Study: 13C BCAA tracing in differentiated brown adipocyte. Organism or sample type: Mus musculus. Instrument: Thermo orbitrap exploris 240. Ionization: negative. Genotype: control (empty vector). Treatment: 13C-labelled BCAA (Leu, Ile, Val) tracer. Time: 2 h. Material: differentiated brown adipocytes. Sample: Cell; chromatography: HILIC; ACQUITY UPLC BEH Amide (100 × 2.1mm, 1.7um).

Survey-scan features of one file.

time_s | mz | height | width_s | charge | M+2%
339 | 325.1749 | 1.2e5 | 3 | - | -
339 | 192.0303 | 1.0e5 | 5 | - | -
339 | 181.0629 | 9.6e4 | 11 | - | -
339 | 219.0655 | 9.0e4 | 4 | - | -
339 | 334.1340 | 7.8e4 | 11 | - | -
339 | 491.0144 | 7.7e4 | 38 | - | -
339 | 141.0670 | 6.8e4 | 7 | - | -
340 | 155.0018 | 7.8e5 | 19 | - | -
340 | 316.1304 | 6.7e5 | 3 | - | -
340 | 203.0915 | 6.5e5 | 5 | - | -
340 | 376.1245 | 4.8e5 | 10 | - | -
340 | 279.0778 | 3.9e5 | 5 | - | -
340 | 315.0935 | 3.8e5 | 6 | - | -
340 | 285.0829 | 3.8e5 | 5 | - | -
340 | 338.0562 | 3.6e5 | 5 | - | -
340 | 442.1329 | 3.3e5 | 4 | - | -
340 | 344.0721 | 3.1e5 | 5 | - | -
340 | 376.1508 | 2.7e5 | 3 | - | -
340 | 405.1040 | 2.4e5 | 3 | - | -
340 | 370.0809 | 2.1e5 | 10 | - | -
340 | 153.0669 | 2.0e5 | 10 | - | -
340 | 203.0743 | 1.9e5 | 14 | - | -
340 | 203.0863 | 1.8e5 | 9 | - | -
340 | 420.0590 | 1.8e5 | 5 | - | -
340 | 458.1070 | 1.6e5 | 5 | - | -
340 | 361.1259 | 1.5e5 | 8 | - | -
340 | 421.0780 | 1.5e5 | 3 | - | -
340 | 322.0784 | 1.1e5 | 4 | - | -
340 | 442.1207 | 1.1e5 | 5 | - | -
340 | 310.1145 | 9.9e4 | 12 | - | -
340 | 126.9051 | 8.0e4 | 43 | - | -
340 | 440.1341 | 7.3e4 | 5 | - | -
341 | 437.1234 | 2.8e5 | 5 | - | -
341 | 244.0559 | 2.4e5 | 16 | - | -
341 | 171.0774 | 2.1e5 | 3 | - | -
341 | 211.0394 | 2.0e5 | 3 | - | -
341 | 375.1405 | 1.8e5 | 4 | - | -
341 | 321.1306 | 1.3e5 | 10 | - | -
341 | 284.0518 | 1.2e5 | 9 | - | -
341 | 463.0930 | 1.1e5 | 5 | - | -
